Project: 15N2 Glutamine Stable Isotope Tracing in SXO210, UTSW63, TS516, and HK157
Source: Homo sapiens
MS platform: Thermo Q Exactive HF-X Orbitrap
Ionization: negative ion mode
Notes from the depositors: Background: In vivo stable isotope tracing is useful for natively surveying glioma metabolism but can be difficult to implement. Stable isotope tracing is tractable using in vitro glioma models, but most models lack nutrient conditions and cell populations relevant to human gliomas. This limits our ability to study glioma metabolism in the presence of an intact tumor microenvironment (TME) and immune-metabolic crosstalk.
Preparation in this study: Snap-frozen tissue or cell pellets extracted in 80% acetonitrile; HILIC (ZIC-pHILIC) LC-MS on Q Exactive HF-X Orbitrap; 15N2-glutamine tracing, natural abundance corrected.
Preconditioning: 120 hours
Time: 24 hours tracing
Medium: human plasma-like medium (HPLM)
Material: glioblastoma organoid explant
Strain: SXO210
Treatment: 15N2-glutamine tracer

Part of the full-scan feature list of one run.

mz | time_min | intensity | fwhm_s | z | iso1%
137.910 | 1.30 | 1.9e5 | 81 | - | -
251.129 | 1.30 | 1.8e5 | 11 | - | -
111.937 | 1.32 | 5.0e5 | 18 | - | -
337.236 | 1.32 | 4.4e5 | 16 | - | -
99.009 | 1.32 | 3.8e5 | 30 | - | -
311.150 | 1.32 | 3.0e5 | 16 | - | -
297.207 | 1.32 | 2.3e5 | 8 | - | -
317.160 | 1.32 | 2.2e5 | 25 | - | -
311.126 | 1.32 | 2.0e5 | 11 | - | -
291.087 | 1.34 | 2.6e5 | 23 | - | -
131.035 | 1.34 | 2.3e5 | 9 | - | -
299.186 | 1.34 | 2.2e5 | 14 | - | -
395.192 | 1.34 | 2.1e5 | 11 | - | -
225.113 | 1.34 | 1.8e5 | 23 | - | -
220.147 | 1.35 | 7.4e5 | 19 | - | -
94.964 | 1.35 | 7.1e5 | 15 | - | -
221.154 | 1.35 | 7.1e5 | 22 | - | -
141.937 | 1.35 | 4.9e5 | 31 | - | -
297.134 | 1.35 | 3.8e5 | 23 | - | -
421.296 | 1.35 | 3.1e5 | 17 | - | -
97.066 | 1.35 | 2.8e5 | 42 | - | -
391.197 | 1.35 | 2.6e5 | 16 | - | -
294.138 | 1.35 | 2.6e5 | 12 | - | -
224.165 | 1.35 | 2.5e5 | 18 | - | -
269.176 | 1.35 | 2.3e5 | 27 | - | -
94.974 | 1.35 | 1.9e5 | 36 | - | -
225.202 | 1.37 | 5.9e5 | 15 | - | -
261.067 | 1.37 | 3.6e5 | 20 | - | -
170.028 | 1.37 | 1.6e5 | 8 | - | -
434.335 | 1.39 | 6.7e5 | 23 | - | -
583.360 | 1.39 | 3.9e5 | 20 | - | -
285.186 | 1.39 | 3.4e5 | 22 | - | -
183.139 | 1.39 | 3.3e5 | 24 | - | -
167.038 | 1.39 | 3.1e5 | 25 | - | -
223.064 | 1.39 | 2.9e5 | 10 | - | -
258.921 | 1.39 | 2.6e5 | 7 | - | -
160.892 | 1.39 | 2.5e5 | 19 | - | -
165.030 | 1.39 | 2.4e5 | 10 | - | -
447.064 | 1.39 | 1.9e5 | 9 | - | -
206.047 | 1.39 | 1.8e5 | 8 | - | -
127.040 | 1.39 | 1.7e5 | 32 | - | -
299.026 | 1.41 | 7.0e5 | 146 | - | -
341.160 | 1.41 | 6.4e5 | 12 | - | -
373.045 | 1.41 | 4.4e5 | 143 | - | -
136.942 | 1.41 | 4.0e5 | 11 | - | -
283.191 | 1.41 | 3.9e5 | 27 | - | -
274.034 | 1.41 | 3.6e5 | 10 | - | -
309.170 | 1.41 | 3.4e5 | 18 | - | -
312.254 | 1.41 | 2.9e5 | 17 | - | -
271.119 | 1.41 | 2.8e5 | 22 | - | -
313.181 | 1.41 | 2.8e5 | 26 | - | -
213.016 | 1.41 | 2.4e5 | 18 | - | -
193.054 | 1.41 | 2.3e5 | 9 | - | -
671.464 | 1.41 | 2.2e5 | 18 | - | -
286.129 | 1.41 | 2.1e5 | 8 | - | -
80.965 | 1.41 | 2.1e5 | 15 | - | -
201.149 | 1.41 | 1.9e5 | 19 | - | -
126.019 | 1.41 | 1.5e5 | 8 | - | -
298.238 | 1.41 | 1.4e5 | 9 | - | -
285.134 | 1.43 | 3.2e5 | 30 | - | -
373.202 | 1.43 | 1.9e5 | 11 | - | -
387.202 | 1.43 | 1.7e5 | 9 | - | -
122.025 | 1.43 | 1.4e5 | 26 | - | -
281.143 | 1.43 | 1.3e5 | 6 | - | -
138.937 | 1.43 | 1.2e5 | 11 | - | -
309.051 | 1.45 | 6.5e5 | 15 | 1 | 25
627.411 | 1.45 | 5.4e5 | 17 | - | -
183.012 | 1.45 | 4.0e5 | 10 | - | -
449.327 | 1.45 | 4.0e5 | 30 | - | -
241.181 | 1.45 | 3.8e5 | 18 | - | -
227.165 | 1.45 | 3.4e5 | 17 | - | -
151.040 | 1.45 | 3.3e5 | 15 | - | -
135.045 | 1.45 | 3.0e5 | 17 | - | -
221.131 | 1.45 | 2.6e5 | 15 | - | -
314.233 | 1.45 | 2.3e5 | 11 | - | -
271.170 | 1.45 | 2.2e5 | 13 | - | -
347.171 | 1.45 | 2.1e5 | 15 | - | -
161.894 | 1.45 | 1.9e5 | 6 | - | -
168.019 | 1.45 | 1.8e5 | 42 | - | -
116.959 | 1.45 | 1.0e5 | 8 | - | -
273.134 | 1.47 | 5.9e5 | 20 | - | -
227.038 | 1.47 | 3.9e5 | 11 | - | -
364.213 | 1.47 | 3.3e5 | 23 | - | -
257.139 | 1.47 | 2.8e5 | 58 | - | -
364.976 | 1.47 | 2.6e5 | 8 | - | -
214.145 | 1.47 | 2.3e5 | 17 | - | -
180.033 | 1.47 | 2.2e5 | 15 | - | -
443.114 | 1.47 | 1.9e5 | 10 | - | -
282.207 | 1.47 | 1.8e5 | 6 | - | -
173.082 | 1.47 | 1.8e5 | 11 | - | -
245.139 | 1.47 | 1.4e5 | 11 | - | -
70.817 | 1.47 | 1.3e5 | 8 | - | -
187.134 | 1.49 | 6.5e5 | 15 | - | -
207.069 | 1.49 | 2.9e5 | 9 | - | -
267.160 | 1.49 | 2.5e5 | 20 | - | -
362.197 | 1.49 | 2.3e5 | 16 | - | -
204.904 | 1.49 | 1.6e5 | 7 | - | -
283.155 | 1.51 | 2.2e5 | 17 | - | -
300.026 | 1.51 | 1.7e5 | 35 | - | -
185.045 | 1.52 | 1.8e5 | 19 | - | -
257.154 | 1.54 | 7.3e5 | 17 | 1 | 25
213.149 | 1.54 | 5.2e5 | 16 | - | -
101.024 | 1.54 | 5.0e5 | 50 | - | -
229.144 | 1.54 | 2.8e5 | 26 | - | -
239.096 | 1.54 | 2.1e5 | 19 | - | -
131.035 | 1.54 | 1.5e5 | 20 | - | -
603.426 | 1.54 | 1.5e5 | 7 | - | -
92.928 | 1.54 | 1.2e5 | 7 | - | -
162.019 | 1.56 | 4.5e5 | 15 | - | -
257.212 | 1.56 | 2.9e5 | 16 | - | -
262.075 | 1.56 | 1.6e5 | 10 | - | -
319.212 | 1.56 | 1.4e5 | 13 | - | -
459.165 | 1.56 | 1.2e5 | 13 | - | -
253.111 | 1.58 | 4.8e5 | 11 | - | -
169.123 | 1.58 | 3.0e5 | 19 | - | -
239.126 | 1.58 | 2.6e5 | 13 | - | -
158.912 | 1.58 | 2.3e5 | 19 | - | -
287.002 | 1.58 | 2.0e5 | 9 | - | -
317.212 | 1.58 | 1.9e5 | 9 | - | -
127.076 | 1.58 | 1.7e5 | 22 | - | -
157.111 | 1.58 | 1.4e5 | 8 | - | -
75.962 | 1.58 | 1.4e5 | 19 | - | -
155.037 | 1.58 | 1.3e5 | 10 | - | -
331.176 | 1.58 | 1.3e5 | 14 | - | -
236.078 | 1.60 | 6.6e5 | 15 | - | -
172.998 | 1.60 | 1.5e5 | 17 | - | -
77.970 | 1.62 | 4.8e5 | 44 | - | -
188.111 | 1.62 | 3.9e5 | 14 | - | -
272.231 | 1.62 | 2.3e5 | 17 | - | -
76.983 | 1.62 | 1.6e5 | 19 | - | -
210.158 | 1.62 | 1.6e5 | 17 | - | -
155.036 | 1.62 | 1.2e5 | 13 | - | -
199.134 | 1.64 | 4.6e5 | 16 | - | -
253.030 | 1.64 | 4.1e5 | 8 | - | -
613.395 | 1.64 | 3.5e5 | 25 | - | -
419.316 | 1.64 | 2.5e5 | 16 | - | -
199.043 | 1.64 | 2.2e5 | 9 | - | -
271.155 | 1.64 | 1.8e5 | 8 | - | -
314.168 | 1.64 | 1.8e5 | 6 | - | -
600.383 | 1.64 | 1.6e5 | 6 | - | -
225.077 | 1.64 | 1.6e5 | 14 | - | -
157.119 | 1.66 | 5.7e5 | 9 | - | -
160.911 | 1.66 | 2.9e5 | 35 | - | -
254.148 | 1.66 | 2.8e5 | 19 | - | -
217.144 | 1.66 | 2.0e5 | 18 | - | -
557.333 | 1.66 | 1.8e5 | 23 | - | -
315.196 | 1.66 | 1.8e5 | 24 | - | -
167.107 | 1.66 | 1.7e5 | 13 | - | -
138.937 | 1.66 | 1.7e5 | 13 | - | -
444.224 | 1.66 | 1.5e5 | 22 | - | -
297.170 | 1.66 | 1.2e5 | 14 | - | -
157.160 | 1.68 | 4.1e5 | 8 | - | -
225.200 | 1.68 | 3.9e5 | 19 | - | -
861.550 | 1.68 | 2.0e5 | 17 | - | -
227.184 | 1.68 | 1.9e5 | 19 | - | -
270.171 | 1.68 | 1.8e5 | 17 | - | -
154.966 | 1.68 | 1.6e5 | 107 | - | -
311.163 | 1.68 | 1.4e5 | 6 | - | -
599.380 | 1.70 | 3.3e5 | 27 | - | -
125.097 | 1.70 | 3.1e5 | 17 | - | -
153.023 | 1.70 | 2.3e5 | 6 | - | -
237.077 | 1.70 | 2.1e5 | 10 | - | -
243.196 | 1.71 | 3.1e5 | 17 | - | -
135.975 | 1.71 | 3.0e5 | 15 | - | -
83.025 | 1.71 | 2.7e5 | 10 | - | -
255.310 | 1.71 | 2.5e5 | 14 | - | -
342.155 | 1.71 | 1.9e5 | 14 | - | -
100.004 | 1.71 | 1.5e5 | 13 | - | -
315.254 | 1.73 | 3.7e5 | 25 | - | -
362.145 | 1.73 | 3.6e5 | 13 | - | -
585.364 | 1.73 | 2.7e5 | 27 | - | -
283.354 | 1.73 | 2.2e5 | 13 | - | -
200.129 | 1.73 | 1.9e5 | 8 | - | -
188.939 | 1.73 | 1.6e5 | 19 | - | -
179.035 | 1.73 | 1.5e5 | 6 | - | -
835.534 | 1.73 | 1.4e5 | 9 | - | -
242.221 | 1.73 | 1.4e5 | 15 | - | -
213.023 | 1.75 | 4.8e5 | 10 | - | -
155.108 | 1.75 | 3.5e5 | 15 | - | -
225.080 | 1.75 | 2.5e5 | 10 | - | -
111.009 | 1.75 | 1.8e5 | 17 | - | -
231.087 | 1.75 | 1.5e5 | 33 | - | -
287.186 | 1.75 | 1.5e5 | 9 | - | -
169.017 | 1.75 | 1.4e5 | 21 | - | -
232.979 | 1.75 | 1.3e5 | 14 | - | -
403.233 | 1.75 | 1.2e5 | 8 | - | -
571.312 | 1.75 | 1.2e5 | 13 | - | -
352.997 | 1.75 | 1.1e5 | 9 | - | -
282.020 | 1.75 | 1.1e5 | 6 | - | -
117.019 | 1.77 | 3.7e5 | 93 | - | -
164.980 | 1.77 | 3.1e5 | 31 | - | -
165.015 | 1.77 | 2.1e5 | 28 | - | -
195.033 | 1.77 | 1.9e5 | 19 | - | -
135.942 | 1.77 | 1.9e5 | 10 | - | -
98.956 | 1.77 | 1.8e5 | 8 | - | -
231.123 | 1.77 | 1.8e5 | 13 | - | -
253.108 | 1.77 | 1.7e5 | 24 | - | -
191.108 | 1.77 | 1.6e5 | 7 | - | -
237.044 | 1.77 | 1.5e5 | 13 | - | -
140.986 | 1.77 | 1.3e5 | 16 | - | -
135.915 | 1.79 | 4.0e5 | 24 | - | -
379.216 | 1.79 | 3.0e5 | 40 | - | -
193.044 | 1.79 | 2.6e5 | 7 | - | -
257.990 | 1.79 | 2.5e5 | 7 | - | -
76.957 | 1.79 | 1.7e5 | 104 | - | -
194.939 | 1.79 | 1.7e5 | 21 | - | -
317.212 | 1.79 | 1.6e5 | 21 | - | -
189.113 | 1.79 | 1.5e5 | 6 | - | -
256.155 | 1.79 | 1.3e5 | 16 | - | -
142.051 | 1.79 | 1.2e5 | 15 | - | -
154.063 | 1.81 | 5.5e5 | 8 | - | -
225.080 | 1.81 | 1.9e5 | 6 | - | -
217.054 | 1.81 | 1.9e5 | 5 | - | -
220.887 | 1.81 | 1.8e5 | 21 | - | -
312.299 | 1.81 | 1.2e5 | 8 | - | -
270.252 | 1.81 | 1.2e5 | 9 | - | -
220.101 | 1.83 | 6.5e5 | 10 | - | -
255.066 | 1.83 | 4.2e5 | 9 | - | -
259.118 | 1.83 | 3.6e5 | 10 | - | -
136.076 | 1.83 | 2.9e5 | 13 | - | -
249.113 | 1.83 | 2.6e5 | 15 | - | -
94.988 | 1.83 | 1.8e5 | 23 | - | -
447.064 | 1.83 | 1.3e5 | 15 | - | -
257.006 | 1.83 | 1.2e5 | 7 | - | -
285.001 | 1.85 | 6.9e5 | 8 | - | -
159.102 | 1.85 | 5.5e5 | 10 | - | -
477.289 | 1.85 | 3.2e5 | 9 | - | -
122.022 | 1.85 | 2.8e5 | 138 | - | -
598.315 | 1.85 | 2.4e5 | 10 | - | -
217.108 | 1.85 | 2.2e5 | 23 | - | -
229.181 | 1.85 | 1.7e5 | 18 | - | -
139.040 | 1.85 | 1.2e5 | 7 | - | -
223.134 | 1.85 | 1.2e5 | 8 | - | -
78.967 | 1.87 | 3.3e5 | 44 | - | -
263.113 | 1.87 | 3.2e5 | 10 | - | -
197.118 | 1.87 | 2.8e5 | 19 | - | -
283.155 | 1.87 | 2.6e5 | 21 | - | -
179.989 | 1.87 | 1.9e5 | 18 | - | -
439.273 | 1.87 | 1.8e5 | 7 | - | -
489.277 | 1.87 | 1.7e5 | 7 | - | -
349.241 | 1.87 | 1.6e5 | 7 | - | -
361.117 | 1.87 | 1.5e5 | 6 | - | -
263.059 | 1.87 | 1.5e5 | 9 | - | -
277.129 | 1.87 | 1.2e5 | 8 | - | -
337.205 | 1.89 | 5.2e5 | 10 | - | -
330.156 | 1.89 | 3.3e5 | 15 | - | -
243.123 | 1.89 | 2.7e5 | 21 | - | -
548.318 | 1.89 | 2.4e5 | 14 | - | -
210.914 | 1.89 | 1.8e5 | 18 | - | -
167.107 | 1.89 | 1.5e5 | 10 | - | -
142.020 | 1.89 | 1.5e5 | 21 | - | -
341.179 | 1.89 | 9.9e4 | 8 | - | -
214.963 | 1.90 | 5.3e5 | 8 | - | -
141.092 | 1.90 | 4.1e5 | 11 | - | -
323.190 | 1.90 | 3.6e5 | 11 | - | -
135.974 | 1.90 | 3.2e5 | 68 | - | -
395.247 | 1.90 | 2.6e5 | 13 | - | -
160.069 | 1.90 | 2.6e5 | 10 | - | -
242.140 | 1.90 | 2.3e5 | 23 | - | -
367.216 | 1.90 | 2.2e5 | 13 | - | -
425.258 | 1.90 | 1.6e5 | 11 | - | -
129.019 | 1.90 | 1.6e5 | 19 | - | -
367.231 | 1.90 | 1.3e5 | 7 | - | -
321.210 | 1.92 | 6.8e5 | 13 | - | -
211.097 | 1.92 | 5.7e5 | 11 | - | -
282.207 | 1.92 | 4.7e5 | 17 | - | -
381.231 | 1.92 | 3.3e5 | 11 | - | -
337.185 | 1.92 | 2.9e5 | 16 | - | -
397.226 | 1.92 | 2.6e5 | 11 | - | -
443.134 | 1.92 | 1.9e5 | 22 | - | -
300.181 | 1.92 | 1.6e5 | 11 | - | -
664.309 | 1.92 | 1.4e5 | 7 | - | -
411.242 | 1.92 | 1.3e5 | 5 | - | -
183.012 | 1.94 | 5.3e5 | 13 | - | -
353.200 | 1.94 | 5.1e5 | 13 | - | -
353.215 | 1.94 | 5.0e5 | 13 | - | -
457.150 | 1.94 | 4.1e5 | 25 | - | -
227.129 | 1.94 | 3.9e5 | 22 | - | -
215.165 | 1.94 | 3.6e5 | 13 | - | -
213.958 | 1.94 | 3.4e5 | 7 | - | -
571.349 | 1.94 | 2.5e5 | 16 | - | -
353.179 | 1.94 | 2.4e5 | 8 | - | -
153.092 | 1.94 | 2.2e5 | 16 | - | -
325.075 | 1.94 | 2.0e5 | 15 | - | -
325.291 | 1.94 | 2.0e5 | 8 | - | -
319.231 | 1.94 | 2.0e5 | 9 | - | -
258.921 | 1.94 | 1.7e5 | 28 | - | -
225.149 | 1.94 | 1.4e5 | 5 | - | -
415.094 | 1.94 | 1.4e5 | 10 | - | -
737.594 | 1.94 | 1.4e5 | 7 | - | -
185.118 | 1.96 | 7.1e5 | 22 | - | -
196.011 | 1.96 | 4.4e5 | 9 | - | -
197.049 | 1.96 | 3.8e5 | 9 | - | -
267.087 | 1.96 | 3.4e5 | 27 | - | -
94.983 | 1.96 | 3.3e5 | 6 | - | -
95.917 | 1.96 | 3.2e5 | 8 | - | -
768.311 | 1.96 | 3.1e5 | 7 | - | -
172.098 | 1.96 | 3.0e5 | 8 | - | -
151.902 | 1.96 | 2.9e5 | 14 | - | -
459.327 | 1.96 | 2.6e5 | 5 | - | -
278.143 | 1.96 | 2.3e5 | 8 | - | -
254.249 | 1.96 | 2.3e5 | 9 | - | -
311.066 | 1.96 | 2.2e5 | 11 | - | -
311.269 | 1.96 | 1.9e5 | 9 | - | -
435.957 | 1.96 | 1.9e5 | 8 | - | -
100.004 | 1.96 | 1.6e5 | 10 | - | -
391.050 | 1.96 | 1.3e5 | 10 | - | -
277.184 | 1.98 | 6.1e5 | 9 | - | -
291.200 | 1.98 | 4.5e5 | 10 | - | -
548.016 | 1.98 | 4.4e5 | 14 | - | -
305.215 | 1.98 | 3.9e5 | 14 | - | -
168.103 | 1.98 | 3.5e5 | 7 | - | -
130.931 | 1.98 | 3.3e5 | 31 | - | -
326.270 | 1.98 | 2.7e5 | 10 | - | -
355.195 | 1.98 | 2.3e5 | 21 | - | -
516.029 | 1.98 | 2.2e5 | 16 | - | -
292.086 | 1.98 | 1.9e5 | 6 | - | -
397.332 | 1.98 | 1.8e5 | 19 | - | -
123.904 | 1.98 | 1.7e5 | 17 | - | -
196.984 | 1.98 | 1.3e5 | 7 | - | -
283.110 | 1.98 | 1.1e5 | 10 | - | -
311.295 | 2.00 | 7.4e5 | 13 | 1 | 18
175.097 | 2.00 | 6.0e5 | 25 | - | -
151.043 | 2.00 | 4.8e5 | 6 | - | -
173.082 | 2.00 | 4.8e5 | 34 | - | -
355.073 | 2.00 | 3.5e5 | 11 | - | -
229.108 | 2.00 | 3.5e5 | 11 | - | -
197.082 | 2.00 | 3.0e5 | 11 | - | -
297.280 | 2.00 | 2.8e5 | 18 | - | -
309.153 | 2.00 | 2.6e5 | 9 | - | -
314.168 | 2.00 | 1.9e5 | 19 | - | -
171.060 | 2.00 | 1.8e5 | 7 | - | -
159.894 | 2.00 | 1.3e5 | 22 | - | -
79.957 | 2.02 | 5.0e5 | 17 | - | -
151.903 | 2.02 | 4.8e5 | 22 | - | -
167.836 | 2.02 | 4.4e5 | 10 | - | -
127.897 | 2.02 | 4.0e5 | 17 | - | -
160.868 | 2.02 | 3.9e5 | 19 | - | -
284.259 | 2.02 | 3.2e5 | 10 | - | -
160.869 | 2.02 | 2.9e5 | 17 | - | -
417.073 | 2.02 | 2.7e5 | 9 | - | -
287.223 | 2.02 | 2.4e5 | 24 | - | -
143.050 | 2.02 | 2.1e5 | 7 | - | -
255.124 | 2.02 | 2.1e5 | 36 | - | -
283.137 | 2.02 | 1.6e5 | 11 | - | -
295.137 | 2.02 | 1.5e5 | 9 | - | -
200.912 | 2.02 | 1.2e5 | 35 | - | -
140.986 | 2.02 | 1.1e5 | 7 | - | -
285.271 | 2.04 | 7.0e5 | 16 | - | -
215.092 | 2.04 | 6.8e5 | 16 | - | -
283.255 | 2.04 | 5.4e5 | 13 | - | -
169.833 | 2.04 | 5.1e5 | 8 | - | -
149.944 | 2.04 | 3.7e5 | 23 | - | -
417.322 | 2.04 | 2.6e5 | 15 | - | -
208.011 | 2.04 | 2.4e5 | 9 | - | -
189.113 | 2.04 | 2.4e5 | 17 | - | -
269.103 | 2.04 | 2.2e5 | 35 | - | -
277.144 | 2.04 | 2.1e5 | 28 | - | -
105.936 | 2.04 | 2.1e5 | 11 | - | -
134.865 | 2.04 | 1.8e5 | 7 | - | -
332.675 | 2.04 | 1.7e5 | 30 | - | -
245.139 | 2.04 | 1.6e5 | 13 | - | -
228.124 | 2.04 | 1.2e5 | 16 | - | -
379.252 | 2.06 | 6.1e5 | 9 | 1 | 18
275.165 | 2.06 | 3.9e5 | 14 | - | -
284.096 | 2.06 | 2.8e5 | 11 | - | -
389.291 | 2.06 | 2.7e5 | 16 | - | -
359.190 | 2.06 | 2.7e5 | 17 | - | -
365.267 | 2.06 | 2.4e5 | 16 | - | -
369.301 | 2.06 | 2.0e5 | 21 | - | -
339.182 | 2.06 | 1.9e5 | 11 | - | -
247.004 | 2.06 | 1.6e5 | 5 | - | -
181.035 | 2.06 | 1.5e5 | 7 | - | -
243.087 | 2.06 | 1.5e5 | 30 | - | -
70.817 | 2.06 | 1.4e5 | 8 | - | -
275.150 | 2.06 | 1.3e5 | 9 | - | -
257.240 | 2.08 | 6.9e5 | 15 | - | -
173.949 | 2.08 | 5.8e5 | 24 | - | -
255.308 | 2.08 | 5.1e5 | 10 | - | -
283.352 | 2.08 | 4.0e5 | 13 | - | -
217.144 | 2.08 | 3.7e5 | 14 | - | -
207.019 | 2.08 | 2.4e5 | 7 | - | -
114.959 | 2.08 | 1.7e5 | 24 | - | -
345.281 | 2.08 | 1.6e5 | 10 | - | -
210.914 | 2.08 | 1.5e5 | 9 | - | -
296.036 | 2.08 | 1.2e5 | 7 | - | -
159.102 | 2.09 | 5.5e5 | 9 | - | -
156.998 | 2.09 | 4.1e5 | 94 | - | -
329.176 | 2.09 | 2.3e5 | 32 | - | -
239.129 | 2.09 | 1.9e5 | 34 | - | -
297.047 | 2.09 | 1.7e5 | 72 | - | -
215.056 | 2.09 | 1.7e5 | 21 | - | -
445.187 | 2.09 | 1.6e5 | 14 | - | -
132.929 | 2.09 | 1.4e5 | 11 | - | -
121.054 | 2.09 | 9.8e4 | 78 | - | -
105.960 | 2.11 | 4.5e5 | 7 | - | -
213.113 | 2.11 | 3.1e5 | 17 | - | -
317.250 | 2.11 | 2.7e5 | 18 | - | -
155.037 | 2.11 | 1.7e5 | 6 | - | -
261.170 | 2.11 | 1.4e5 | 8 | - | -
